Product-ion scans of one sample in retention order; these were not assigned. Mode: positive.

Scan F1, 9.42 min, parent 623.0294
540.0048:100 623.0287:82 620.7076:45 477.9876:31 393.9695:24 558.0134:22 475.9902:20 413.9759:20 455.9821:19 331.9560:15 541.0059:13 415.9668:12 351.9589:8 289.9415:7

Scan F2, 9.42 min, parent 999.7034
629.3593:100 743.4677:52 871.5902:52 872.5964:44 999.7148:42 741.4646:38 589.3385:32 911.6255:30 909.6044:27 590.3473:26 557.3315:23 723.4483:23 742.4841:21 630.3712:21

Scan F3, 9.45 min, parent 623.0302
540.0009:100 623.0279:96 620.7018:50 558.0148:35 477.9860:34 393.9649:28 475.9903:20 413.9731:19 331.9526:15 455.9833:15 415.9652:12 289.9398:12 300.3244:11 541.0080:9

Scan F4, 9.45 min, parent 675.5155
545.3779:100 546.3775:36 207.0975:13 675.5158:9 547.3873:8 263.1224:8 335.1406:6 657.5013:6 361.2694:4 109.1025:3 658.5063:3 319.2240:3 475.3305:2 445.2486:2

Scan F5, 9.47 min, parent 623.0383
540.0088:100 623.0375:76 620.7100:39 477.9940:36 558.0197:30 393.9717:27 475.9991:22 455.9926:21 413.9875:17 331.9562:14 541.0130:13 415.9711:12 457.9856:12 287.9445:10

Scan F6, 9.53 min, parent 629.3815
629.3900:100 626.5616:3 326.3784:3 104.9480:3 494.2823:2 149.0841:2 341.2097:2 163.1036:2 282.2915:2 181.1086:2 185.1367:2 170.1988:2 413.3300:2 355.0684:2

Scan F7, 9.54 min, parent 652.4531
495.2570:100 551.3184:64 496.2657:39 439.1974:36 607.3854:35 552.3246:22 608.3876:19 440.1991:16 649.7404:11 383.1314:10 497.2627:8 650.7363:4 648.7289:4 460.2931:3

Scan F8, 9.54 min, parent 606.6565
606.6487:100 495.2597:37 439.1999:28 496.2694:24 383.1373:17 551.3237:12 267.2614:8 296.3266:8 352.3864:6 440.2043:6 323.3278:5 323.1928:5 325.2048:5 340.3996:4

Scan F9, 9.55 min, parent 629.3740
123.0849:100 445.2538:92 541.3866:87 491.4573:82 285.0164:81 121.1009:80 279.2217:80 458.2820:78 598.4779:75 215.1652:72 597.4524:72 149.0632:69 155.1473:68 319.1858:68

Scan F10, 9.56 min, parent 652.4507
495.2719:100 551.3270:49 439.2094:45 496.2710:39 552.3423:25 607.3986:21 649.7529:20 608.3982:10 383.1432:10 440.2154:9 648.7349:6 650.7639:4 648.6965:4 497.2573:4

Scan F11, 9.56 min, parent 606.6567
296.3288:100 604.6509:79 439.1860:60 495.2538:59 323.3223:55 268.2721:43 284.3231:42 267.2693:39 440.2083:35 496.2593:29 383.1190:28 352.3875:26 590.6303:26 551.3125:25

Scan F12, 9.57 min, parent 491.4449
491.4461:100 489.4227:22 379.7936:5 183.1256:5 136.1206:5 489.3773:4 240.2647:4 395.8051:4 163.1458:4 151.1480:4 163.0788:4 285.3450:3 336.7993:3

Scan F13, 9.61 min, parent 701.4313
701.4409:100 573.4082:2 699.5458:2 355.0661:2 631.5114:2 198.0552:2 408.3197:2 275.1172:2 286.3477:2 580.5226:2 155.0105:2 160.1194:1 308.1837:1 109.0935:1

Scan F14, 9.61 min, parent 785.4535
785.4536:100 184.0752:22 277.2178:7 491.3752:6 319.2302:6 124.0935:6 505.3681:5 317.2103:5 95.0906:5 276.2021:5 783.6111:5 503.3793:4 231.2070:4 215.1402:4

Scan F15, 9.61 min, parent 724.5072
511.2572:100 567.3268:89 623.3875:88 679.4506:58 512.2631:45 624.3873:35 568.3268:27 680.4522:26 455.1945:16 497.2769:16 625.3915:13 681.4404:12 456.2011:11 722.5961:11

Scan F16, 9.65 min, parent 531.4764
531.4835:100 529.4586:41 195.1295:8 485.3932:8 284.3268:6 529.3719:6 148.0745:5 198.1870:5 235.2340:5 236.1670:5 235.1023:4 284.2969:4 270.3094:4 332.3012:4

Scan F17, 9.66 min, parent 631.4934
474.3103:100 530.3723:62 586.4335:29 475.3142:26 531.3748:21 418.2490:20 587.4399:13 476.3161:5 419.2524:4 362.1856:3 532.3835:3 588.4418:3

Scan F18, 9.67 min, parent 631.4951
474.3166:100 530.3812:70 586.4421:38 475.3206:29 531.3834:25 418.2557:24 587.4481:13 419.2621:5 476.3235:5 362.1899:4 532.3891:4 588.4453:3

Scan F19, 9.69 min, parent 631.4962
474.3130:100 530.3760:61 475.3153:37 418.2497:28 586.4388:27 531.3783:25 587.4448:9 362.1949:5 532.3828:4 342.2166:4 419.2569:3 476.3270:3 282.1638:3 629.5436:3

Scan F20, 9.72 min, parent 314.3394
282.3132:100 283.3206:17 268.3012:10 100.1146:8 254.2921:7 227.2539:6 284.3177:5 212.2321:5 124.0449:5 157.1809:4 314.3435:4 111.1194:4 228.2669:4 312.3775:3

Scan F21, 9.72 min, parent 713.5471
433.3036:100 713.5469:34 434.3055:33 435.3105:7 695.5399:3 451.3098:2

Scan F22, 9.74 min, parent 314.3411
282.3116:100 283.3154:22 226.2530:19 268.2924:10 314.3432:8 244.2547:6 198.2258:5 184.2019:5 114.1270:4 170.1872:3 142.1609:3 254.2632:3 227.2538:3 312.3643:3

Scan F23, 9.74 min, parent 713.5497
433.3041:100 713.5473:35 434.3112:31 435.3091:4 695.5190:2

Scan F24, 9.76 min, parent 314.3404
282.3141:100 283.3174:20 226.2539:16 314.3423:6 212.2365:6 184.2049:5 268.3022:5 254.2872:4 198.2227:4 244.2651:4 227.2556:3 100.1103:2 282.2523:2 284.3196:2

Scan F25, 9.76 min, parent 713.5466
433.3053:100 434.3084:32 713.5477:32 435.3108:5 497.2667:2

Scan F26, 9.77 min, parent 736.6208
474.3779:100 377.3189:65 236.1512:55 498.3741:41 378.3238:38 475.3854:26 393.3145:24 456.3743:23 499.3835:16 173.1315:16 157.1038:16 173.0967:15 394.3218:15 135.1160:14

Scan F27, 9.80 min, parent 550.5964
550.5933:100 267.2705:22 296.3344:19 297.3374:8 284.3228:8 548.6042:6 534.5844:5 245.1893:5 282.3223:5 300.3245:4 109.1049:4 268.2710:4 262.2528:4 340.4006:4

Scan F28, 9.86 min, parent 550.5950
550.5955:100 267.2686:28 296.3342:20 284.3315:12 268.2765:7 297.3331:6 534.5978:5 548.6050:4 270.3162:4 271.3200:3 510.3818:3 123.1266:3 342.3915:3 438.4312:2

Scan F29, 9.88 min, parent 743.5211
433.3092:100 434.3118:41 655.4316:26 617.4183:22 657.4472:15 333.2011:15 697.4847:13 547.3835:9 656.4356:8 658.4689:8 335.2166:7 618.4297:7 725.5102:7 616.4534:7

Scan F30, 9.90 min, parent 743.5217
433.3073:100 655.4290:68 431.2884:41 434.3090:35 656.4375:30 335.2171:24 701.4310:18 247.1280:17 377.3175:17 505.3217:17 614.4276:16 743.5256:15 657.4456:13 333.2012:13

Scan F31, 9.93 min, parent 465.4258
465.4245:100 267.2667:3 174.1391:2 98.9709:2 368.3928:2 463.3882:2 193.0816:2 239.0621:2 407.3992:2 436.3759:2 300.1899:2 205.1165:2 268.2750:2 269.1472:2

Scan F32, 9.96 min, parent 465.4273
465.4276:100 298.2406:2 351.3643:1 203.1896:1 297.2367:1 119.0879:1 173.1304:1

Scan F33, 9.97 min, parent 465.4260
465.4255:100 179.1058:2 242.2674:2 285.3320:2 186.1857:2 227.0251:1 203.1888:1 211.2116:1 169.0473:1 212.2350:1

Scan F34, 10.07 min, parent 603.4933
603.5001:100 323.3329:4 435.3072:4 284.3336:4 601.5124:3 284.3004:3 601.4814:3 340.4054:3 270.3192:2 354.4044:2 587.6281:2 585.5123:2 285.3364:2 420.4449:2

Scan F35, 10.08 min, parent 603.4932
603.4973:100 601.4837:14 323.3300:6 267.2691:4 323.3019:4 284.3029:3 601.5797:3 354.3871:3 601.4128:3 324.3131:2 171.1196:2 266.2625:2 463.2748:2 284.2726:2

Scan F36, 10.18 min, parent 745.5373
433.3006:100 616.4434:58 434.3084:34 617.4465:30 505.3216:24 492.3120:22 745.5385:12 615.4415:10 491.3099:9 506.3228:8 618.4463:8 335.2108:7 561.3868:7 524.3008:6

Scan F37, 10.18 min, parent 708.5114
551.3248:100 607.3856:89 495.2617:85 663.4490:65 608.3911:42 552.3273:39 664.4527:28 496.2656:27 439.2003:15 609.3943:10 665.4557:7 553.3314:6 497.2632:4 440.1989:3

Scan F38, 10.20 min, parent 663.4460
495.2622:100 551.3239:50 439.2001:37 496.2661:31 607.3868:20 552.3281:19 383.1363:9 440.2017:9 608.3916:8 663.4464:7 497.2701:5 553.3326:3 609.3954:2

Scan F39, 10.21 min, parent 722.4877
685.4292:100 495.2619:57 551.3236:53 607.3853:36 552.3265:19 663.4489:19 496.2655:18 608.3881:16 439.2000:12 664.4493:7 686.4349:4 497.2666:4 553.3400:3 440.2021:3

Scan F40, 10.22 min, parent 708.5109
495.2614:100 551.3261:95 607.3878:72 663.4517:29 608.3895:25 552.3260:24 496.2704:21 439.1980:18 664.4551:14 553.3284:7 609.3938:6 440.2096:6 665.4555:5 497.2685:4

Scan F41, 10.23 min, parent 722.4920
685.4271:100 551.3214:61 495.2594:60 607.3838:45 663.4484:25 496.2627:18 552.3230:17 608.3932:16 439.1977:8 686.4347:7 664.4500:7 497.2699:4 609.3940:4 440.2020:3

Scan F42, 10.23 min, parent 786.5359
124.0876:100 607.3824:27 551.3206:24 495.2572:21 552.3262:12 608.3873:8 123.0894:7 125.0783:7 663.4536:7 496.2680:6 439.2004:4 664.4551:3 609.3932:3 553.3300:3

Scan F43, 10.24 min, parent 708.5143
551.3260:100 495.2640:91 607.3897:80 663.4514:45 552.3297:34 608.3926:30 496.2676:24 664.4546:22 439.2018:17 609.3909:9 553.3327:8 440.2049:5 497.2735:5 665.4595:4

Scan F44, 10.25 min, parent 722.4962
685.4321:100 495.2643:40 551.3264:39 685.4968:29 607.3881:26 552.3291:12 496.2680:12 608.3908:11 607.4495:10 663.4413:10 439.2003:9 664.4540:5 663.5128:5 664.5240:3

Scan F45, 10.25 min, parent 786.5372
124.0884:100 607.3980:17 551.3331:15 495.2687:12 125.0876:11 123.0936:11 663.4558:9 552.3398:8 664.4509:6 608.3979:6 122.0989:4 496.2771:4 439.2167:3

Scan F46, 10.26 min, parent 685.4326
685.4345:100

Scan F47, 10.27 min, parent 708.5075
551.3237:100 495.2609:86 607.3867:76 663.4502:47 552.3272:35 608.3892:33 496.2652:28 664.4545:23 439.1991:19 553.3298:7 609.3912:7 665.4562:6 440.2035:5 497.2723:4

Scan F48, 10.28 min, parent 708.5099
495.2638:100 551.3265:92 607.3895:63 663.4536:35 552.3303:33 496.2665:30 608.3926:27 439.2026:19 664.4563:17 553.3337:6 609.3981:6 497.2697:5 440.2054:5 665.4634:4

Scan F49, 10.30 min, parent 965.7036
837.5065:100 749.4282:82 877.5291:51 838.5209:50 837.5764:47 819.5485:46 725.4412:38 750.4226:37 697.3916:32 819.5049:30 726.4423:30 685.3927:30 750.4713:27 525.3081:27

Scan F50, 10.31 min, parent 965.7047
837.5767:100 725.5071:96 749.4936:92 838.5886:73 819.5781:65 685.4661:60 750.5005:44 877.6041:43 708.5076:35 820.5720:35 726.5178:33 726.4984:32 669.4725:30 707.4852:30

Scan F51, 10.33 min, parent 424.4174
338.3797:100 382.4074:27 339.3845:15 340.3872:7 383.4115:7 368.4052:5 336.3494:5 284.3184:5 369.3788:4 298.3074:4 337.3706:4 365.3962:3 198.1011:3 338.3135:3

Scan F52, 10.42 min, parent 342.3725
254.2708:100 272.2781:59 282.2981:26 255.2778:26 340.3842:23 310.3281:19 114.1341:12 226.2437:12 272.3181:12 273.2780:9 256.2810:8 184.1960:8 286.2901:8 128.0824:7

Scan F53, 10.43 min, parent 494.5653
494.5634:100 300.3213:19 282.3169:9 492.5568:4 284.3321:4 242.2799:4 491.4417:4 267.2643:4 338.3814:3 492.4427:3 356.3998:2 257.2980:2 492.3464:2 328.3552:2

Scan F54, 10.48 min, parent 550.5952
550.5946:100 267.2681:39 296.3263:18 300.3251:8 548.5974:7 534.5864:6 270.3150:6 268.2711:5 284.3237:5 338.3748:5 272.2866:4 297.3282:4 286.3403:3 268.3020:3

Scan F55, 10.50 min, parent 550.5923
267.2684:100 296.3267:41 284.3336:35 282.3147:21 300.3276:18 548.6025:15 296.2971:15 297.3379:15 268.2779:13 285.3355:12 534.5803:12 97.1018:11 109.1034:11 340.3954:10

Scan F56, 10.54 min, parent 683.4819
615.4979:100 616.5042:41 617.5132:12 359.2537:11 551.3408:9 331.1239:6 505.3438:6 107.0866:5 181.0768:5 358.4037:5 323.1347:5 300.2983:5 608.3994:5 282.2425:4

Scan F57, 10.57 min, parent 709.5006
641.5107:100 551.3298:27 642.5125:26 495.2684:21 607.3883:14 496.2676:9 643.5338:9 339.2816:8 663.4466:8 641.4347:8 608.3971:7 552.3473:7 664.4548:5 245.0862:4

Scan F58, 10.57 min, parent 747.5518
433.3062:100 434.3122:36 492.3241:35 747.5568:32 617.4138:25 505.3271:18 618.4180:12 333.2018:11 493.3185:10 307.1602:9 389.2418:8 449.2702:7 207.0985:7 452.2851:7

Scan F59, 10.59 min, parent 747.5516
433.3070:100 617.4165:52 434.3100:42 747.5490:25 618.4190:17 492.3057:10 505.3086:8 207.1036:8 435.3138:7 389.2551:7 451.3161:7 367.1877:6 729.5436:6 744.5351:5

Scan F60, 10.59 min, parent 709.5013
641.5039:100 551.3255:70 495.2641:42 607.3908:37 642.5122:37 663.4574:27 608.3860:23 300.3222:15 496.2795:14 552.3348:13 474.3660:11 153.1255:10 642.5880:10 108.0847:9

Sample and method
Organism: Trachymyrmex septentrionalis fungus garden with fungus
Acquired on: maXis
Run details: strain: JKS1884; extract: dichloromethane-methanol 2:1; method: C18 reverse phase, ESI positive, maXis Q-TOF; material: fungus garden
Project: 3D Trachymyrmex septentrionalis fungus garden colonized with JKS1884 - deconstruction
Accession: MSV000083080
